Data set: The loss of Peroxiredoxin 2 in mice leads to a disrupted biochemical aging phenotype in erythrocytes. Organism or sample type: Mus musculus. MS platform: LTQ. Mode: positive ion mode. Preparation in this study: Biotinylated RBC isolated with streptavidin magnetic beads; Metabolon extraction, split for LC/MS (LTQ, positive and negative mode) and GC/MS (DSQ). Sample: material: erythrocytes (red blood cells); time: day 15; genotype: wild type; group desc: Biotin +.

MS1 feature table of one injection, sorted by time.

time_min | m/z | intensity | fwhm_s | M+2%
4.85 | 794.0 | 5.1e4 | 2 | -
4.85 | 565.7 | 5.1e4 | 2 | -
4.85 | 643.9 | 4.6e4 | 4 | -
4.85 | 433.3 | 4.4e4 | 3 | -
4.85 | 774.3 | 3.5e4 | 2 | -
4.85 | 976.0 | 3.4e4 | 2 | -
4.85 | 822.0 | 3.1e4 | 3 | -
4.85 | 412.1 | 3.1e4 | 3 | -
4.85 | 410.2 | 2.7e4 | 15 | -
4.85 | 428.1 | 2.3e4 | 5 | -
4.85 | 526.2 | 2.2e4 | 4 | -
4.85 | 407.5 | 2.1e4 | 5 | -
4.85 | 379.2 | 1.0e4 | 6 | -
4.86 | 686.1 | 7.0e4 | 2 | -
4.86 | 669.3 | 5.5e4 | 3 | -
4.86 | 680.1 | 5.5e4 | 2 | -
4.86 | 651.0 | 4.9e4 | 4 | -
4.86 | 679.5 | 4.9e4 | 3 | -
4.86 | 703.5 | 4.6e4 | 3 | -
4.86 | 809.5 | 4.3e4 | 4 | -
4.86 | 847.9 | 2.1e4 | 4 | -
4.86 | 571.2 | 2.0e4 | 3 | -
4.86 | 506.3 | 1.8e4 | 4 | -
4.86 | 687.9 | 7.1e4 | 3 | -
4.86 | 604.3 | 4.4e4 | 2 | -
4.86 | 708.0 | 3.7e4 | 2 | -
4.86 | 626.8 | 3.2e4 | 3 | -
4.86 | 818.1 | 3.1e4 | 2 | -
4.86 | 214.1 | 2.8e4 | 12 | -
4.86 | 458.9 | 1.6e4 | 4 | -
4.86 | 295.6 | 1.5e4 | 4 | -
4.86 | 449.3 | 1.2e4 | 3 | -
4.87 | 710.9 | 6.3e4 | 3 | -
4.87 | 850.3 | 4.9e4 | 3 | -
4.87 | 714.4 | 4.8e4 | 2 | -
4.87 | 849.5 | 4.8e4 | 2 | -
4.87 | 822.9 | 4.7e4 | 3 | -
4.87 | 734.8 | 4.1e4 | 2 | -
4.87 | 586.2 | 3.8e4 | 4 | -
4.87 | 705.9 | 2.2e4 | 2 | -
